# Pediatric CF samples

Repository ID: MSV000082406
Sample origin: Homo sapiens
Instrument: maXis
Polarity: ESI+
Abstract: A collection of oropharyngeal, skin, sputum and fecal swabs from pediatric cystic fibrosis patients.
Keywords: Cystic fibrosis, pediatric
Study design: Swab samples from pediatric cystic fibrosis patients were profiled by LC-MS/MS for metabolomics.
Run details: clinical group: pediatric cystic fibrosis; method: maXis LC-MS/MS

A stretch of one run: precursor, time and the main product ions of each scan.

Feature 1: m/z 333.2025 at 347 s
**Tall** 105.034 / 149.060
**Medium** 150.064
**Short** 106.037 / 149.098

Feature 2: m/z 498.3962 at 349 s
**Tall** 261.109 / 381.088
**Medium** 91.055 / 105.031 / 133.083 / 145.101 / 151.019 / 152.063 / 205.084 / 233.081 / 234.077 / 275.216 / 283.169 / 295.131

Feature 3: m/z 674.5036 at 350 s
**Tall** 365.134
**Medium** 149.059 / 163.075 / 337.104
**Short** 117.092 / 249.147 / 281.114 / 359.149 / 361.196 / 363.161 / 366.137 / 367.208 / 385.184 / 639.467

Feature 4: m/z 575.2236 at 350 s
**Tall** 261.109 / 337.101 / 365.135
**Medium** 262.113 / 338.107 / 366.137
**Short** 233.076 / 234.084 / 243.092 / 263.161 / 335.217 / 339.111 / 351.203 / 367.147

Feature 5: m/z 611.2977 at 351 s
**Tall** 365.135 / 557.261 / 575.275
**Medium** 133.064 / 161.061 / 224.079 / 279.134 / 285.298 / 297.143 / 383.163 / 385.181 / 489.199 / 558.267 / 576.279

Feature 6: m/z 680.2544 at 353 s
**Tall** 337.104 / 365.134
**Medium** 366.138
**Short** 335.215 / 338.105 / 367.143

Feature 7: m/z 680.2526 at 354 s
**Tall** 337.102 / 365.134
**Medium** 338.106 / 366.139
**Short** 335.216 / 367.142 / 369.198

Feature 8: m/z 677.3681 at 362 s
**Tall** 337.104 / 365.135
**Medium** 335.217 / 366.139
**Short** 149.058 / 163.075 / 164.080 / 275.125 / 338.111 / 349.197 / 369.190

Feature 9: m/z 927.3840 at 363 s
**Tall** 927.383
**Medium** 867.361 / 868.367 / 923.008
**Short** 121.064 / 131.089 / 335.216 / 337.104 / 426.247 / 571.806 / 711.807 / 807.358 / 924.016 / 925.020

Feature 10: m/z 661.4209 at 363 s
**Tall** 335.217 / 337.105
**Medium** 149.057 / 269.117 / 275.122 / 333.209 / 336.220 / 337.229 / 349.199 / 351.189 / 365.136 / 387.202
**Short** 338.104 / 368.190

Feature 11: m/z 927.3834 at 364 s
**Tall** 927.384
**Medium** 867.359
**Short** 101.059 / 335.224 / 426.234 / 465.254 / 469.159 / 517.380 / 611.281 / 687.291 / 807.334 / 868.370 / 923.005 / 924.012

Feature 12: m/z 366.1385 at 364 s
**Tall** 105.034 / 149.060
**Medium** 150.064 / 152.994 / 181.051 / 351.184
**Short** 134.986 / 180.986 / 210.028 / 217.094 / 233.067 / 249.088 / 259.125 / 323.651

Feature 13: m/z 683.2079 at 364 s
**Tall** 217.046 / 337.103 / 365.135 / 366.138 / 369.094
**Medium** 335.218 / 336.218 / 337.231 / 338.106 / 367.139
**Short** 149.058 / 218.051 / 338.235 / 339.111

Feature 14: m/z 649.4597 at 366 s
**Tall** 337.102 / 337.233
**Medium** 335.217 / 338.106 / 338.235 / 355.231
**Short** 149.061 / 336.222 / 339.106 / 356.234 / 437.193 / 438.195 / 647.259

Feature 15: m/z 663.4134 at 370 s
**Tall** 351.187 / 369.193 / 387.205
**Medium** 247.082 / 263.124 / 287.114 / 335.217 / 353.201 / 370.197 / 371.208 / 388.211 / 663.413
**Short** 336.224 / 352.214

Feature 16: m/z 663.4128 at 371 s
**Tall** 351.183 / 369.193 / 387.205
**Medium** 263.124 / 273.103 / 285.101 / 287.115 / 335.218 / 336.221 / 351.212 / 353.197 / 370.194 / 371.207 / 663.414

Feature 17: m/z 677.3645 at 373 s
**Tall** 365.134
**Medium** 335.219 / 337.104 / 366.139
**Short** 163.073 / 338.107 / 367.146 / 381.126

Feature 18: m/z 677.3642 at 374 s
**Tall** 365.135
**Medium** 335.215 / 337.103 / 366.138
**Short** 163.074 / 338.107 / 363.116 / 363.212 / 367.208

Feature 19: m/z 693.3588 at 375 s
**Tall** 381.129
**Medium** 335.218 / 337.102 / 382.133
**Short** 179.075 / 336.219 / 365.138 / 379.246 / 381.261 / 383.132

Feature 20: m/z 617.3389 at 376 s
**Tall** 247.085 / 287.112 / 335.215 / 369.194 / 387.201
**Medium** 211.064 / 229.071 / 251.090 / 305.215 / 311.124 / 331.185 / 351.180 / 353.216 / 370.193

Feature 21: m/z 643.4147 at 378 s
**Tall** 331.188 / 335.216
**Medium** 149.058 / 277.215 / 332.189 / 333.203 / 336.219 / 337.104 / 353.216
**Short** 269.128 / 279.134 / 295.232 / 365.131 / 587.247

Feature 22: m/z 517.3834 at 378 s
**Tall** 517.383
**Medium** 261.112 / 293.212 / 295.225 / 421.672 / 515.273 / 515.380
**Short** 116.988 / 187.082 / 215.027 / 221.154 / 237.135 / 259.067 / 465.186

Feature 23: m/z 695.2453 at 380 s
**Tall** 337.102 / 379.113 / 381.129
**Medium** 338.107 / 380.114 / 382.137 / 383.095
**Short** 317.204 / 335.214 / 339.109 / 383.136 / 383.216 / 385.086 / 402.052

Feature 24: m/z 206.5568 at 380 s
**Tall** 105.033 / 160.991 / 179.002 / 197.012
**Medium** 165.009 / 166.004 / 169.990 / 198.014 / 202.010
**Short** 101.991 / 141.075 / 147.974 / 184.006 / 185.048

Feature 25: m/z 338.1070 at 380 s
**Tall** 105.033 / 149.059 / 338.110
**Medium** 77.040 / 151.069 / 164.982 / 169.982 / 178.999 / 195.101 / 215.030 / 217.018 / 219.014 / 234.035 / 295.242

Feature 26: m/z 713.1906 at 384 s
**Tall** 399.072 / 417.083
**Medium** 337.104 / 400.077 / 418.089
**Short** 285.062 / 371.077 / 372.085 / 389.093 / 402.046 / 403.063 / 411.054 / 419.092 / 420.063

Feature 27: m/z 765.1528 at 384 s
**Tall** 451.036 / 469.046
**Medium** 337.106 / 470.052
**Short** 149.059 / 215.019 / 371.079 / 373.227 / 389.092 / 452.045 / 453.040 / 471.042 / 472.049 / 669.338

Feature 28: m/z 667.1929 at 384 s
**Tall** 353.078
**Medium** 337.102 / 351.120 / 354.082 / 369.195 / 373.225 / 391.233
**Short** 334.095 / 351.181 / 355.081 / 355.214 / 357.251 / 374.225 / 665.452

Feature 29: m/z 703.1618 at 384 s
**Tall** 389.045 / 407.056 / 409.052
**Medium** 149.059 / 391.044 / 408.063
**Short** 267.049 / 285.066 / 337.103 / 389.220 / 390.049 / 393.255 / 410.060 / 425.066

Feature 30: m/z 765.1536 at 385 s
**Tall** 469.047
**Medium** 337.104 / 451.036 / 470.052
**Short** 367.179 / 389.090 / 452.035 / 453.040 / 471.052

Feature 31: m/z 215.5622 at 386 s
**Tall** 105.034 / 160.990 / 179.002 / 197.012
**Medium** 106.037 / 184.003 / 202.015
**Short** 95.085 / 105.062 / 121.064 / 137.094 / 164.960 / 180.005 / 196.972

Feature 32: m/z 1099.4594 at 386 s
**Tall** 1099.457
**Medium** 337.102 / 473.020 / 491.029
**Short** 191.102 / 338.110 / 358.224 / 492.025 / 782.383 / 786.231 / 786.363 / 844.815 / 898.398 / 1039.445

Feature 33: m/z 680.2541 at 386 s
**Tall** 337.104 / 365.134
**Medium** 338.106 / 366.139
**Short** 367.142

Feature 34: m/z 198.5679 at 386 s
**Tall** 105.033 / 181.033
**Medium** 77.038 / 101.024 / 102.027 / 106.035 / 116.999 / 137.051 / 157.100 / 160.992 / 163.025 / 182.033 / 183.032 / 197.007

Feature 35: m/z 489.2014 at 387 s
**Tall** 334.095
**Medium** 105.033 / 149.059 / 475.104
**Short** 285.063 / 335.097 / 371.079 / 389.089 / 476.108

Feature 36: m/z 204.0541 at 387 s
**Tall** 105.035 / 197.012
**Medium** 117.002 / 119.005 / 121.054 / 124.051 / 131.084 / 160.994 / 178.999 / 179.040 / 198.008 / 199.042 / 200.044 / 202.015

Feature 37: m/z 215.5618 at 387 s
**Tall** 105.034 / 160.991 / 179.000 / 197.012
**Medium** 185.004 / 202.016
**Short** 77.035 / 109.098 / 147.983 / 161.017 / 176.014 / 176.992 / 186.098 / 199.043

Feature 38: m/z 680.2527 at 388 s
**Tall** 337.103 / 365.134
**Medium** 338.108 / 366.138
**Short** 367.141

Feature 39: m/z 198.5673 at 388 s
**Tall** 105.034 / 145.012 / 163.022 / 181.034 / 183.032
**Medium** 77.038 / 95.016 / 95.093 / 109.046 / 109.061 / 117.000 / 164.030 / 173.020 / 182.035

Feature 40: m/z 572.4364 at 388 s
**Tall** 261.108 / 337.103
**Medium** 149.060
**Short** 105.075 / 111.047 / 133.086 / 246.078 / 250.083 / 266.131 / 275.198 / 337.063 / 338.109 / 383.269 / 475.101

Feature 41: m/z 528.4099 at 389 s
**Tall** 525.169 / 526.175
**Medium** 89.057 / 105.034 / 133.088 / 149.059 / 162.134 / 175.153 / 177.112 / 193.158 / 259.180 / 283.177 / 373.081 / 526.309

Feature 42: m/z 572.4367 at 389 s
**Tall** 261.109 / 337.104
**Medium** 149.060 / 338.106
**Short** 133.086 / 239.129 / 241.035 / 262.116 / 268.063 / 273.242 / 292.071 / 339.106 / 391.199 / 415.250

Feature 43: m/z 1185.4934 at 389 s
**Tall** 1185.495
**Medium** 337.107
**Short** 338.100 / 415.197 / 523.307 / 555.101 / 609.331 / 641.358 / 657.479 / 683.364 / 750.584 / 822.227 / 984.505 / 1183.541

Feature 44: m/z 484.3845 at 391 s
**Tall** 105.034 / 149.060
**Medium** 133.085 / 199.045 / 303.071 / 326.107 / 329.083 / 355.101 / 356.102 / 459.128 / 460.128
**Short** 89.061 / 327.110 / 461.122

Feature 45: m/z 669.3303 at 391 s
**Tall** 337.101 / 353.076 / 355.212 / 373.226 / 391.235
**Medium** 233.076 / 338.109 / 353.217 / 356.216 / 369.198 / 374.229 / 392.236 / 399.075 / 669.323

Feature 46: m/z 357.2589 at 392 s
**Tall** 105.034 / 357.259
**Medium** 149.059 / 163.077 / 340.249
**Short** 95.087 / 111.081 / 128.145 / 181.037 / 198.011 / 202.008 / 319.172 / 331.273 / 337.255

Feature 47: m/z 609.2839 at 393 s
**Tall** 337.103 / 573.260
**Medium** 107.050 / 233.079 / 237.091 / 277.121 / 279.134 / 295.132 / 338.108 / 365.136 / 489.203 / 515.224 / 574.264 / 591.269

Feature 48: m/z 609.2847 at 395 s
**Tall** 187.112 / 295.133 / 337.103 / 365.134 / 559.290
**Medium** 107.051 / 233.089 / 251.106 / 277.120 / 279.139 / 281.144 / 294.121 / 317.202 / 503.215

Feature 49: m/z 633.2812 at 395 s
**Tall** 337.106 / 633.282
**Medium** 320.138 / 338.113 / 631.271
**Short** 233.086 / 317.208 / 321.134 / 323.141 / 335.215 / 337.249 / 338.241 / 365.136 / 474.186

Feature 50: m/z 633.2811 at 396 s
**Tall** 337.103 / 633.278
**Medium** 317.207
**Short** 168.148 / 320.134 / 321.143 / 337.239 / 338.114 / 351.216 / 355.218 / 365.134 / 455.200 / 613.302 / 631.262

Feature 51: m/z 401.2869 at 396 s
**Tall** 401.285
**Medium** 149.060 / 207.132 / 215.019 / 225.063 / 256.208 / 297.182 / 345.139
**Short** 152.080 / 175.148 / 187.153 / 231.102 / 244.109 / 289.083

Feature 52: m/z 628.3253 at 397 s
**Tall** 279.137 / 337.102 / 399.155 / 575.283 / 576.282
**Medium** 211.073 / 223.072 / 225.088 / 231.060 / 239.072 / 305.152 / 399.072 / 417.090 / 557.261

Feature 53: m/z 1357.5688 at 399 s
**Tall** 1357.574
**Medium** 337.101 / 359.123
**Short** 191.090 / 209.121 / 373.177 / 568.334 / 618.296 / 618.359 / 715.355 / 737.374 / 1050.418 / 1195.890 / 1353.601

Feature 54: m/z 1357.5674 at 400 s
**Tall** 1357.577
**Medium** 337.103 / 791.493
**Short** 95.055 / 245.118 / 455.226 / 470.026 / 970.836 / 975.461 / 1043.356 / 1171.528 / 1207.789 / 1297.610 / 1354.605

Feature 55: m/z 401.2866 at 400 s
**Tall** 401.287
**Medium** 105.033 / 197.007
**Short** 144.105 / 145.067 / 149.133 / 159.082 / 233.064 / 233.921 / 247.137 / 261.215 / 282.268 / 296.296 / 326.161

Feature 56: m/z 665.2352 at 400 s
**Tall** 337.104 / 351.118
**Medium** 338.106 / 352.124
**Short** 353.126 / 353.224

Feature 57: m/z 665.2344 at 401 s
**Tall** 337.103 / 351.118
**Medium** 338.107 / 352.121
**Short** 353.125

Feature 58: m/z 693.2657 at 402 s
**Tall** 351.120 / 365.134
**Medium** 352.123 / 366.135
**Short** 133.086 / 163.080 / 243.103 / 337.107 / 338.107 / 353.116 / 367.139 / 455.138 / 660.260

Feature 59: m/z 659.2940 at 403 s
**Tall** 345.179
**Medium** 149.060 / 163.074 / 337.103 / 346.182 / 351.120
**Short** 289.114 / 338.102 / 347.190 / 352.121 / 365.133 / 575.275

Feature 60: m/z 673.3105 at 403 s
**Tall** 345.179
**Medium** 149.060 / 163.075 / 346.183 / 351.121
**Short** 105.034 / 164.077 / 277.223 / 289.118 / 337.105 / 352.123 / 365.141

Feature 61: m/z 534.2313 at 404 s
**Tall** 149.059
**Medium** 105.034 / 193.086
**Short** 113.061 / 150.063 / 194.088 / 351.141 / 531.358

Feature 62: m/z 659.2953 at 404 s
**Tall** 345.179
**Medium** 149.060 / 331.186 / 337.104 / 346.184 / 351.121
**Short** 133.100 / 163.073 / 289.117 / 333.203 / 349.163 / 365.133 / 539.173 / 575.283

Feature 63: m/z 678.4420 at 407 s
**Tall** 337.103 / 365.135
**Medium** 133.086 / 338.106 / 366.136
**Short** 177.112 / 209.114 / 221.136 / 247.205 / 283.178 / 291.234

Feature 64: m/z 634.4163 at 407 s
**Tall** 133.087 / 177.113 / 247.206 / 291.230 / 319.224 / 337.103
**Medium** 89.060 / 131.069 / 273.215 / 292.233 / 335.254 / 338.108 / 407.200 / 495.254

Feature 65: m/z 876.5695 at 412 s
**Tall** 133.085 / 291.228 / 876.573
**Medium** 89.060 / 131.070 / 165.093 / 175.096 / 177.110 / 221.136 / 265.161 / 335.251 / 352.751 / 353.212 / 868.089

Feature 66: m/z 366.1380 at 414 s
**Tall** 105.033 / 366.140
**Medium** 115.066 / 133.105 / 163.074 / 190.121 / 202.008 / 209.047 / 218.109 / 226.119 / 227.163 / 283.127 / 319.213 / 359.109

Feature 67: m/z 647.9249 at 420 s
**Tall** 133.085 / 177.111 / 291.230 / 337.104
**Medium** 89.061 / 165.092 / 221.138 / 247.205 / 265.167 / 335.257 / 338.104 / 351.158 / 365.134 / 614.365

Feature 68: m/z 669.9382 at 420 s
**Tall** 89.061 / 133.086 / 177.112 / 247.204 / 291.232
**Medium** 121.064 / 131.071 / 165.092 / 175.096 / 335.258 / 365.137 / 371.156 / 636.367 / 636.874

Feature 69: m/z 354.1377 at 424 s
**Tall** 105.034 / 163.075
**Medium** 199.044 / 343.104
**Short** 106.037 / 145.062 / 164.076 / 200.051 / 239.077 / 281.102 / 285.066 / 303.072 / 304.072 / 325.093

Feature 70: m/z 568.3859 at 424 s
**Tall** 133.087 / 149.059 / 177.112 / 193.086 / 291.231
**Medium** 89.063 / 121.064 / 147.082 / 150.065 / 165.091 / 209.117 / 221.138 / 247.205 / 353.213

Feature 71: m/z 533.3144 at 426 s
**Tall** 163.110 / 362.204 / 362.706 / 503.245
**Medium** 105.056 / 301.173 / 301.675 / 363.209 / 399.197 / 504.248 / 521.258
**Short** 164.114 / 381.183 / 522.264

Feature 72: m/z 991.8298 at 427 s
**Tall** 991.826
**Medium** 339.264 / 675.463 / 676.466 / 987.874
**Short** 365.213 / 647.433 / 649.510 / 677.469 / 679.500 / 680.493 / 691.463 / 693.477 / 988.881

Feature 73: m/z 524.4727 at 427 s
**Tall** 163.111 / 354.213 / 354.715 / 487.264 / 488.266
**Medium** 105.056 / 164.115 / 177.148 / 247.256 / 293.181 / 355.214 / 383.213 / 489.265
**Short** 355.709

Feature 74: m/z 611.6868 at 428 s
**Tall** 317.344
**Medium** 318.347 / 353.368
**Short** 319.350 / 335.349 / 354.371

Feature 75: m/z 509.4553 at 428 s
**Tall** 163.145 / 362.282 / 362.784 / 503.352
**Medium** 105.079 / 301.238 / 301.741 / 363.284 / 399.282 / 504.358
**Short** 164.149 / 261.190 / 381.263 / 400.286

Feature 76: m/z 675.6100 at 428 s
**Tall** 163.144 / 351.334 / 365.292 / 369.352 / 675.609
**Medium** 149.122 / 333.314 / 337.249 / 370.359 / 381.276
**Short** 164.150 / 352.338 / 366.294 / 553.525

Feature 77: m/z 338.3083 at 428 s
**Tall** 105.078 / 163.145
**Medium** 189.122 / 197.096 / 215.111 / 259.229 / 269.219 / 273.218 / 281.229 / 299.246 / 319.369 / 321.375 / 333.319
**Short** 255.200

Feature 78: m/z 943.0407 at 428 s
**Tall** 133.142 / 177.186 / 611.676 / 612.685 / 613.678 / 627.666 / 647.580 / 649.656 / 650.653 / 943.034
**Medium** 614.683 / 628.666 / 645.659 / 648.587

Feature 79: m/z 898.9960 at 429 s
**Tall** 133.143 / 291.358 / 898.992
**Medium** 89.099 / 175.171 / 177.189 / 191.188 / 221.234 / 247.309 / 335.397 / 881.963
**Short** 87.082 / 149.160 / 273.340

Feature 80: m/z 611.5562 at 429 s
**Tall** 317.275
**Medium** 318.279 / 353.292
**Short** 335.276 / 354.291

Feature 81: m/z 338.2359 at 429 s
**Tall** 105.056 / 163.110
**Medium** 215.069 / 233.079 / 273.157 / 281.175 / 295.148 / 299.180 / 313.159 / 319.297 / 333.243
**Short** 263.152 / 283.185 / 294.305

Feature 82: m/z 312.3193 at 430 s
**Tall** 105.055 / 149.090
**Medium** 72.984 / 93.115 / 119.076 / 147.023 / 173.088 / 197.056 / 215.085 / 263.150
**Short** 105.091 / 151.034 / 191.180 / 208.219

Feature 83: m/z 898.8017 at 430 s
**Tall** 133.113 / 291.293 / 898.807
**Medium** 175.131 / 177.153 / 209.163 / 219.164 / 221.182 / 247.257 / 265.218 / 277.277 / 292.294 / 589.533 / 881.763

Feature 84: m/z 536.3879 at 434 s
**Tall** 133.085 / 177.109
**Medium** 89.060 / 163.078 / 175.095 / 183.209 / 221.147 / 243.152 / 283.173 / 301.113 / 315.285 / 362.126 / 419.226 / 503.146

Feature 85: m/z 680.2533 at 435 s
**Tall** 337.103 / 365.134
**Medium** 366.137
**Short** 243.096 / 291.232 / 337.204 / 338.105 / 367.139

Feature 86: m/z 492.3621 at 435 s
**Tall** 89.061 / 133.084 / 177.115 / 221.142
**Medium** 117.090 / 155.101 / 201.161 / 271.258 / 283.167 / 333.184 / 337.206 / 375.222 / 415.248 / 447.293

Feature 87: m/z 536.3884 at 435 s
**Tall** 133.085 / 177.113 / 221.140
**Medium** 89.059 / 131.069 / 134.091 / 163.076 / 239.147 / 254.143 / 315.290 / 327.201 / 333.180 / 377.210 / 534.377

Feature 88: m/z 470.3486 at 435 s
**Tall** 89.061 / 133.085 / 177.113 / 283.181
**Medium** 87.045 / 131.073 / 163.073 / 175.101 / 178.115 / 221.136 / 309.187 / 311.227 / 369.203 / 376.210

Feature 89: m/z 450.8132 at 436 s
**Tall** 133.084 / 283.099 / 433.190
**Medium** 89.060 / 111.118 / 149.065 / 177.111 / 178.114 / 189.164 / 195.074 / 241.212 / 302.123 / 351.186 / 377.211

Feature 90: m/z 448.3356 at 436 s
**Tall** 89.058 / 133.086 / 177.114 / 283.094 / 369.195 / 433.190
**Medium** 85.101 / 149.061 / 178.118 / 239.102 / 279.225 / 397.150 / 413.276 / 445.300

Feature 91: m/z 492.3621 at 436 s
**Tall** 89.059 / 133.087 / 175.097 / 177.110 / 221.138
**Medium** 97.102 / 105.034 / 155.098 / 239.155 / 283.180 / 289.161 / 377.211 / 489.316 / 490.318
